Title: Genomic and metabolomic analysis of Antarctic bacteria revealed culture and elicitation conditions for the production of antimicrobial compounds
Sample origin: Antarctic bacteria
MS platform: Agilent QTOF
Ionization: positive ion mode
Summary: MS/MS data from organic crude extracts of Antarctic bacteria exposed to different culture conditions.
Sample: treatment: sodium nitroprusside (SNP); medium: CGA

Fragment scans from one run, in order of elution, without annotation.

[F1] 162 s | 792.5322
792.5438 100
549.4882 19
550.4941 4
85.0987 3
95.0877 1
69.0671 1
550.4127 1
57.0335 1
775.5226 1
551.4827 1
551.5854 1
313.2664 1

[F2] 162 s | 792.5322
549.4904 100
792.5372 46
550.4912 45
551.4935 9
146.0793 3
95.0843 3
57.0697 2

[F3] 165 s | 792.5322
792.5406 100
549.4883 20
550.4858 6
445.8126 2
239.2323 2
226.0426 1
71.0831 1
311.2545 1
458.1729 1
244.0650 1

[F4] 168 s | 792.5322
792.5410 100
549.4879 18
550.4899 6
539.3017 1
551.5043 1
81.0750 1
556.3355 1
784.6565 1
219.2032 1
95.0808 1

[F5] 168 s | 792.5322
549.4879 100
550.4913 43
792.5374 41
551.4908 6
81.0679 2

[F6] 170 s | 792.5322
792.5432 100
549.4896 21
550.4901 5
137.1302 2
313.2709 2
237.2209 2
486.1569 1
788.7308 1
549.8632 1
550.2228 1
756.2515 1
552.5128 1
55.0544 1
552.2278 1

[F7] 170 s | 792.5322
549.4880 100
550.4937 37
792.5428 35
551.4938 6
95.0875 4
103.0392 3
244.0572 3
146.0742 2

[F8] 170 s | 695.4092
583.3279 100
628.8945 79
643.6636 30

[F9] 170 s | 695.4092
695.4164 100
119.0803 24
638.4031 10
535.3358 9
660.4034 8
109.0273 7
161.9725 6
341.0089 5
661.3816 4
455.2796 4
678.4128 2

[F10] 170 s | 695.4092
695.4167 100
237.1510 26
166.0478 25
317.1657 18
383.2044 16
323.1844 13
468.2611 12
136.0431 12
384.2023 12
194.1214 12
262.1319 12
525.2949 12
321.1227 9
380.2468 9
640.3521 8
247.1683 7
561.4621 7
400.2263 6
91.0515 6
549.3807 6
240.2316 5
639.3732 5

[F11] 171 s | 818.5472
818.5568 100
575.5034 18
576.5003 7
163.1452 1
577.5018 1
139.1093 1
97.0996 1
265.2673 1
219.2128 1

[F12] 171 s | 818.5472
575.5039 100
818.5538 60
576.5061 43
577.5151 6
83.0846 5
121.0981 4
123.1142 3
146.0785 3
103.0358 3
135.1150 2
97.1008 2
151.1452 2
255.0765 2
226.0502 2
93.0714 2

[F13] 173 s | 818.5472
818.5588 100
575.5027 18
576.4960 4
576.5203 4
79.0518 1
55.0535 1
814.2427 1
265.2573 1
339.2918 1
577.5043 1

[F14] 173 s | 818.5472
575.5045 100
818.5540 69
576.5050 33
577.5115 6
146.0818 4
578.5262 3
97.1004 2
247.2400 2

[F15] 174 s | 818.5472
818.5552 100
575.5020 16
576.4965 7
339.2905 3
109.0998 2
95.0888 1
146.0869 1
71.0868 1
311.2604 1
237.2324 1
577.2380 1
815.0388 1
814.0026 1
801.5611 1
814.8714 1
382.2989 1
73.0624 1

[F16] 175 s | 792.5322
792.5344 100
549.4868 26
550.4921 7
156.1046 4
739.3145 3
556.3155 2
590.6657 2
776.5315 1
69.0700 1
551.4635 1
57.0712 1
551.5198 1
226.0637 1
314.2768 1
551.9096 1
475.2417 1
665.6121 1
774.5576 1

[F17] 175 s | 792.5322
549.4838 100
550.4904 70
792.5404 66
551.4910 13
71.0834 8
135.1175 8
146.0774 8
313.2870 4
179.1739 3
109.1032 3
103.0401 3
175.1330 3
556.3181 3
552.4948 3
589.4977 3
680.6032 2
776.5327 2
59.0582 2

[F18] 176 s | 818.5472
575.5050 100
818.5555 57
576.5076 46
577.5190 8
146.0816 5
104.0346 4
69.0711 3
582.3333 3
311.2526 2
481.9278 2
311.2725 2
95.0821 2

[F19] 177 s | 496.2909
496.2974 100

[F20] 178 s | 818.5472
818.5544 100
575.5026 21
576.5031 7
146.0749 3
265.2451 2
121.1031 2
684.3409 1
814.7324 1
800.5233 1
813.5783 1
575.5777 1

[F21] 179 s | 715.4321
715.4399 100
577.5135 3
577.5375 1
575.4901 1
675.0651 1
462.2829 1
687.4294 1
699.4130 1
325.0612 1
296.3099 1
601.3637 1
682.5825 1
630.4589 1
681.6121 1
687.4650 1

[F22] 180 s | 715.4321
715.4364 100
577.5223 5
280.2635 2
174.1270 2
639.4163 2
341.2956 1
663.4278 1
165.0143 1
648.4349 1
239.1782 1
369.2254 1
364.2562 1
649.4482 1
538.3092 1
528.3766 1
430.3212 1
671.4296 1
576.4935 1
604.4427 1
267.2889 1
711.6702 1
595.0012 1

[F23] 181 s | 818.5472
575.5015 100
818.5534 64
576.5045 57
577.5085 12
237.2229 4
340.2933 3
312.2562 2
149.1312 2
96.0891 2
238.2273 2

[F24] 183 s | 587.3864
587.3906 100
153.0944 6
121.0993 4
59.0601 2

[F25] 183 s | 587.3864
587.3849 100
135.1119 9
572.4422 9
308.2883 8
571.3845 3
584.2117 3
522.0097 3

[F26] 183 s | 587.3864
587.3914 100
81.0693 66
69.0658 50
95.0815 40
189.0585 40
111.0043 39
67.0566 38
363.2552 37
305.1746 12
147.1204 5

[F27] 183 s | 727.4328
727.4353 100
502.6698 46
589.5158 21
164.0115 9
678.4623 5
441.0314 3
552.8062 2
502.7717 1

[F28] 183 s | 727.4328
727.4334 100
589.5217 22
125.1338 13
232.0764 10
671.4396 7
661.4115 6
661.4510 5
380.8596 5
644.4078 4
447.3200 4
681.3954 3
71.0509 2

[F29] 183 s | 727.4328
727.4362 100
125.0928 41
67.0522 32
121.0969 28
164.0087 28
120.9661 28
589.5142 26
163.1437 26
89.0601 14
137.0975 13
235.1591 13
710.2892 12
301.2071 11
685.4716 10
387.2769 10
219.1324 8
81.0714 8
325.2741 8
251.1254 7
295.2798 7
645.1549 5
223.1354 4

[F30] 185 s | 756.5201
756.5282 100
689.4662 2
671.4507 2
690.4618 1
461.3325 1
185.1192 1
447.3214 1
672.4700 1
707.4650 1
653.4554 1
419.2846 1
235.1582 1
297.2043 1
319.2218 1
529.3651 1
